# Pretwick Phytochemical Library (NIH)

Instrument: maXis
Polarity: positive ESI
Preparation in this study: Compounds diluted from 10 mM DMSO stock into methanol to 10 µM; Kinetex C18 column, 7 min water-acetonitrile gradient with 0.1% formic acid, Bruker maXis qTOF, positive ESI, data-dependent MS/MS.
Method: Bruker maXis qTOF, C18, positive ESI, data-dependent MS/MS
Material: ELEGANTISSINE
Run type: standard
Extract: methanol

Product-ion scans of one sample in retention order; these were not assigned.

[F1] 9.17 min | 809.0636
over 70%: 226.950
30 to 70%: 158.963 537.399
10 to 30%: 106.951 145.041 200.943 226.891 263.112 266.945 470.166 618.305 745.449
up to 10%: 124.941 129.988 227.960 265.974 292.122 295.260 347.928 391.182 430.083 439.862 538.402 539.365 672.371 738.493 745.514 807.490

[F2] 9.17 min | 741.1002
over 70%: 226.952
30 to 70%: 158.964
10 to 30%: 129.981 133.982 158.852 159.967 163.076 181.052 207.061 208.064 209.082 228.119 235.060 240.960 243.900 260.951 265.954 284.273 335.202 386.289 537.382 538.370 604.976 708.489 737.412 737.460 737.500 738.910

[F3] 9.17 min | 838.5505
over 70%: 226.951
30 to 70%: 362.928
10 to 30%: 158.962 184.891 225.051 227.956 253.044 257.934 259.926 297.092 300.074 430.918 451.225 496.859 537.407
up to 10%: 104.953 152.180 175.116 283.261 294.943 363.926 537.298 579.505 660.861 692.811 713.515 835.451 836.550

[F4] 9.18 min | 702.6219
over 70%: 226.951
10 to 30%: 158.965 170.938 186.198 189.055 201.796 227.059 261.176 362.916 430.917 457.296 545.378 565.098 667.329 670.381
up to 10%: 159.960 167.032 189.151 200.053 205.004 302.215 312.938 362.944 536.491 537.384 581.346 633.444 700.528

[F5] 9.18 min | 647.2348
over 70%: 130.161 347.172
30 to 70%: 121.013 135.007 137.010 291.114 291.137 348.177 403.233 441.287 443.285 537.397 539.427 601.334
10 to 30%: 103.060 148.114 158.961 161.135 172.022 209.191 228.098 290.095 391.303 392.321 423.217 442.300 577.341 591.414

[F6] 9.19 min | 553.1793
over 70%: 298.347 550.627 550.690
30 to 70%: 127.034 216.921 288.855 299.354 439.749 450.824 458.356 463.916 512.954 532.304 537.289 551.339 551.394 551.631
10 to 30%: 226.960 230.938 270.286 297.343 313.181 502.567 550.536
up to 10%: 364.344

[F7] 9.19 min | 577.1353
over 70%: 240.960
30 to 70%: 168.937 222.942 242.952 409.142
10 to 30%: 158.967 170.933 171.126 172.937 194.901 222.755 226.942 238.915 241.958 243.960 244.948 319.293 371.173 372.166 389.166 400.651 410.142 453.393 557.661 557.962 574.519 575.356 575.569

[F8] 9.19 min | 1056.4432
over 70%: 537.395 538.398
30 to 70%: 539.396
10 to 30%: 540.396
up to 10%: 541.396

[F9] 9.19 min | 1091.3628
over 70%: 577.334
30 to 70%: 240.959 409.146 578.338 579.330
10 to 30%: 411.147 580.336
up to 10%: 96.923 195.098 224.947 226.951 231.153 242.954 260.889 262.909 410.150 434.892 436.121 507.121 518.876 533.306 573.522 574.796 577.251 579.860 581.338 1034.735 1045.841

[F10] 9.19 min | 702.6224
over 70%: 226.950
30 to 70%: 158.965 191.003 227.866 233.930 242.925 332.888 338.117 362.929 429.328 446.284 537.386 634.478 700.486 700.571
10 to 30%: 162.885 193.008 226.909 331.119 368.130 420.858 458.284 513.414 597.796 612.479 639.335 671.355 699.496

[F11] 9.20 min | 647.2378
over 70%: 235.046
30 to 70%: 147.120 154.003 156.087 161.136 190.181 211.868 226.948 291.116 347.182 373.165 391.312 537.380 577.351 601.681
10 to 30%: 121.013 122.014 123.018 153.005 170.941 189.160 199.122 240.957 299.691 329.209 358.970 441.293 624.342

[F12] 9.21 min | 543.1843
over 70%: 540.399
30 to 70%: 162.936 192.937 216.986 218.973 275.062 329.108 509.148
10 to 30%: 118.946 121.965 143.025 145.929 160.934 169.811 182.942 183.948 184.859 186.944 218.999 242.962 261.034 287.072 327.090 340.966 498.600 510.865 523.187 540.336

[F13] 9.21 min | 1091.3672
over 70%: 577.332
30 to 70%: 409.149 578.338 579.335
10 to 30%: 240.958 411.143 580.329
up to 10%: 141.129 163.155 223.240 236.757 238.912 240.160 241.957 308.895 410.146 410.189 412.155 448.161 451.010 457.109 487.552 504.032 524.294 534.267 535.169 579.244 581.341

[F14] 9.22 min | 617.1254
over 70%: 240.957
30 to 70%: 230.997 242.959 275.051 329.103 409.151 411.142 577.331
10 to 30%: 131.965 142.086 146.940 160.934 162.935 164.929 208.974 221.136 222.984 224.988 233.008 234.968 245.016 331.119 403.143 405.147 572.322 578.330 579.335 580.342

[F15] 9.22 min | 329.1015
over 70%: 134.941 162.935 164.935 180.947
30 to 70%: 116.931 118.927 126.983 131.002 136.934 146.943 160.927 164.962 170.980 181.964 183.940 193.044 206.995 216.985 218.979 224.984 299.065
10 to 30%: 132.941 140.976 147.948 156.957 167.039 204.975 261.018

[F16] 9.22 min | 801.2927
over 70%: 543.369 544.376 749.363 750.369
30 to 70%: 162.937 164.929 181.945 216.983 221.000 233.018 234.951 259.025 287.064 329.108 329.155 331.116 461.258 509.153 511.139 537.371 543.878 544.878 545.385 677.344 678.357 679.326 752.354
10 to 30%: 285.153

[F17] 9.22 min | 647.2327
over 70%: 130.157 441.280
30 to 70%: 127.994 137.009 147.112 152.928 159.118 184.992 189.167 226.942 226.961 228.955 236.053 238.903 240.962 291.113 317.149 355.280 403.229 442.303 487.701 561.381 579.367 601.325 602.013 605.123 645.389 645.510

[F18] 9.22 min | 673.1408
over 70%: 537.389
30 to 70%: 538.403
10 to 30%: 158.957 162.936 164.043 187.030 219.013 226.957 247.031 255.043 257.110 295.123 315.874 356.959 380.922 484.962 506.130 525.484 537.280 537.538 538.290 539.377 539.410 540.405 636.897 670.897 671.376 671.536

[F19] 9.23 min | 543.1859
over 70%: 162.936 329.105 540.394
30 to 70%: 134.940 178.944 180.944 182.940 184.944 186.943 188.926 202.973 216.981 217.977 218.990 220.983 222.994 232.993 238.970 247.037 249.017 331.109
10 to 30%: 167.037 192.966 205.995 210.972 261.026 333.116 509.156

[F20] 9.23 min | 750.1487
over 70%: 709.376
30 to 70%: 710.386 711.378
10 to 30%: 537.392 653.307 655.303 693.339 694.353 712.366
up to 10%: 124.939 240.969 274.952 296.845 329.155 387.213 403.192 409.165 465.147 487.185 507.164 601.309 632.398 695.333 705.055 707.885 710.217 711.512 728.747

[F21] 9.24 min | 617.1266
over 70%: 240.959 329.112
30 to 70%: 162.936 168.938 180.945 202.968 220.993 230.995 232.992 242.957 403.147 409.147 577.336
10 to 30%: 170.935 182.941 186.944 186.967 205.032 241.966 247.030 249.035 259.030 273.054 401.155 410.150 411.143 569.332 579.338

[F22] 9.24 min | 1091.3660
over 70%: 577.334
30 to 70%: 578.336 579.330
10 to 30%: 240.959 242.957 409.145 411.147 580.339
up to 10%: 105.063 132.104 188.945 208.972 226.948 228.080 262.854 333.949 379.140 410.146 412.118 504.671 523.014 524.562 533.259 537.396 569.193 577.422 580.396 581.340

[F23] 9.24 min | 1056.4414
over 70%: 537.394 538.397
30 to 70%: 539.395
up to 10%: 540.397 541.398 543.873

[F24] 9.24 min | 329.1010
over 70%: 162.937 180.945
30 to 70%: 116.929 134.943 164.931 230.998
10 to 30%: 102.914 104.907 118.929 119.159 132.929 135.968 136.937 140.060 146.937 150.934 153.015 170.055 176.938 182.964 188.995 202.968 210.970 220.978 223.072 227.980 234.960 252.965

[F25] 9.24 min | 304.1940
over 70%: 180.948 212.240
30 to 70%: 96.958 108.086 116.933 127.904 131.002 138.878 142.922 147.938 160.933 162.936 179.959 207.889 215.134 220.965 225.042 245.017 257.011 289.173
10 to 30%: 207.063

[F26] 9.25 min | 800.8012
over 70%: 543.370 677.337
30 to 70%: 116.932 147.039 180.947 222.975 233.008 248.023 331.121 375.187 376.185 405.161 421.158 459.281 459.777 509.133 538.433 543.874 544.366 544.861 545.371 545.860 678.327 680.308 749.364 751.353 753.387
10 to 30%: 216.988

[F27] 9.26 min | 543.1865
over 70%: 162.937 180.947 218.983 273.042 331.112
30 to 70%: 104.908 160.925 164.931 210.974 213.950 218.999 222.999 232.966 234.952 236.951 261.037 270.053 275.047 329.100 330.101 338.994 405.168 418.252 421.149 509.156 510.171 539.397 540.397

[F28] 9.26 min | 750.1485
over 70%: 709.373
30 to 70%: 710.376 711.381
10 to 30%: 207.069 263.205 376.104 438.051 537.395 584.339 653.326 693.346 712.379
up to 10%: 231.062 232.095 274.344 329.978 345.130 364.978 385.151 433.131 473.169 487.193 507.173 538.455 560.705 597.260 677.329 708.483

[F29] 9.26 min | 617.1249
over 70%: 240.957
30 to 70%: 162.935 168.936 180.943 242.960 245.024 259.027 273.037 329.102 409.127 421.143 571.987 577.329
10 to 30%: 160.922 186.984 216.944 218.999 222.943 223.959 250.971 287.065 331.118 403.144 410.151 419.034 428.993 578.334 579.324

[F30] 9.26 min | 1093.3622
over 70%: 577.333 579.329
30 to 70%: 578.332
10 to 30%: 240.959 242.957 409.150 411.145 580.336 581.335
up to 10%: 192.891 206.765 222.952 227.022 240.918 241.958 294.190 299.909 308.891 351.960 410.149 413.150 420.482 442.805 543.376 576.552 577.427 578.623 579.145
